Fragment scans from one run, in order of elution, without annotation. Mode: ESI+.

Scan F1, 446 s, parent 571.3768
strong (>30%): 270.2772 551.3291 553.3405 554.3469 569.3345
medium (5-30%): 271.2856 284.1621 291.2295 295.2019 300.0822 312.0884 313.0966 327.1119 329.0906 339.1104 367.1425 381.1551 409.1811 411.2094 423.2049 424.2107 467.2263 533.3170 535.3277 536.3398 537.3442 552.3290 556.3536

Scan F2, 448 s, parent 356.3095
strong (>30%): 354.2775
medium (5-30%): 159.0686 172.0771 173.0817 176.9906 189.1241 205.0987 221.9403 237.0417 237.1383 237.8695 240.9356 267.1559 270.2019 271.1020 278.8717 284.1729 288.9363 289.9778 294.2658 313.2840 314.2426 315.1920 315.7221 338.3430 342.2077 353.3871 354.2154

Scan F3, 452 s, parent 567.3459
strong (>30%): 301.1007 313.0935 329.0894 339.1089 411.2076 423.2099 535.3302 551.3269 553.3416
medium (5-30%): 219.1812 285.1061 300.0893 312.0870 314.1051 322.0631 323.0651 327.1139 339.0803 341.1324 391.6527 397.1841 422.1960 424.2136 425.2233 437.2164 477.2521 552.3367 565.8237

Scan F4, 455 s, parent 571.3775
strong (>30%): 553.3410 569.3358
medium (5-30%): 266.1491 300.0869 301.0973 312.0946 313.0997 314.0985 327.1089 329.0926 342.1356 353.1260 367.1380 399.2050 411.2078 423.2079 424.2101 429.2067 451.2362 466.2527 534.3163 535.3316 536.3357 537.3314 551.3223 552.3303 554.3452 555.3469

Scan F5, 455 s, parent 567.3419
strong (>30%): 312.0900 313.0977 337.0988 339.1107 411.2034 423.2117 451.2338 535.3309 551.3286 552.3290 553.3400
medium (5-30%): 135.1256 219.1704 300.0873 301.0986 327.1145 329.0884 341.1270 343.1026 383.1602 393.1549 395.1749 424.1997 463.2314 465.2511 469.2639 481.2505 554.3401

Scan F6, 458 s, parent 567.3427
strong (>30%): 313.0958 368.3482 411.2126 423.2064 437.2249 451.2348 551.3246 553.3397
medium (5-30%): 210.0867 284.1596 300.0908 301.1019 312.0863 314.0937 329.0907 336.8773 381.1519 383.1842 410.2026 422.1983 435.2115 439.2285 449.2144 463.2344 465.2580 533.3128 535.3287 537.3455

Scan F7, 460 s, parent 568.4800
strong (>30%): 313.0949 314.1005 411.2056 535.3306 551.3250 553.3403 554.3422
medium (5-30%): 301.0921 312.0896 326.0984 329.0937 339.1122 341.1257 353.1271 355.1425 368.3559 383.1763 410.1944 423.2035 437.2212 449.2166 451.2366 463.2347 465.2495 466.2646 533.3220 534.3123 552.3274

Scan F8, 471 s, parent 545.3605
strong (>30%): 300.0875 527.3261
medium (5-30%): 139.0719 163.1213 184.0755 196.0687 240.1367 293.1735 301.0944 313.0965 314.0999 317.0957 327.1053 328.0802 342.1301 355.1338 356.1532 365.3092 413.2214 437.1150 439.2356 455.1806 497.9879 502.5225 509.3161 510.3156 528.3317 543.3226

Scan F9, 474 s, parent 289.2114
strong (>30%): 175.0643 287.1836
medium (5-30%): 87.9295 95.0863 144.0882 144.1049 152.0061 154.1329 158.1154 159.0676 159.1208 162.0626 170.1990 175.0112 186.0492 188.0703 189.0779 196.0796 247.0927 256.1501 270.8928 273.7426 274.2202 277.0742 283.9788 286.1838 287.6901

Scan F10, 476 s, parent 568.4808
strong (>30%): 313.0953 411.2079 465.2537 535.3307 536.3291 537.3502 553.3421 554.3447
medium (5-30%): 196.0748 242.1544 266.1534 301.0930 314.1020 339.1145 341.1264 353.1294 354.1412 367.1462 395.1725 410.1898 412.2063 424.2204 427.2038 437.2242 438.2348 451.2390 452.2339 479.2691

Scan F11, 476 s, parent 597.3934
strong (>30%): 313.0964 595.3799
medium (5-30%): 163.1179 234.0860 240.0657 267.1269 298.3038 313.1610 313.2913 324.0866 327.2193 339.1182 351.1156 360.8998 375.1937 383.7357 423.2048 437.2153 438.2246 464.2411 480.8704 482.9363 491.2688 505.2958 564.3815 579.3577 580.3544 583.3599

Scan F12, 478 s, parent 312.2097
strong (>30%): 120.0477 146.0544 161.0934 167.0674 174.0525 175.0619 186.0509 188.0695 206.0402 214.0852 219.1010 235.1250 242.1168 272.2039 276.2928 279.9926 280.8922 285.1061 294.1806 296.3310 309.1424

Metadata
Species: Pseudomonas
Instrument: maXis
Preparation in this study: Bacterial cultures extracted with ethyl acetate or methanol; LC-MS on a maXis qTOF.
Extract: ethyl acetate
Data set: Pseudomonas Isolates HumanLung CF
Accession: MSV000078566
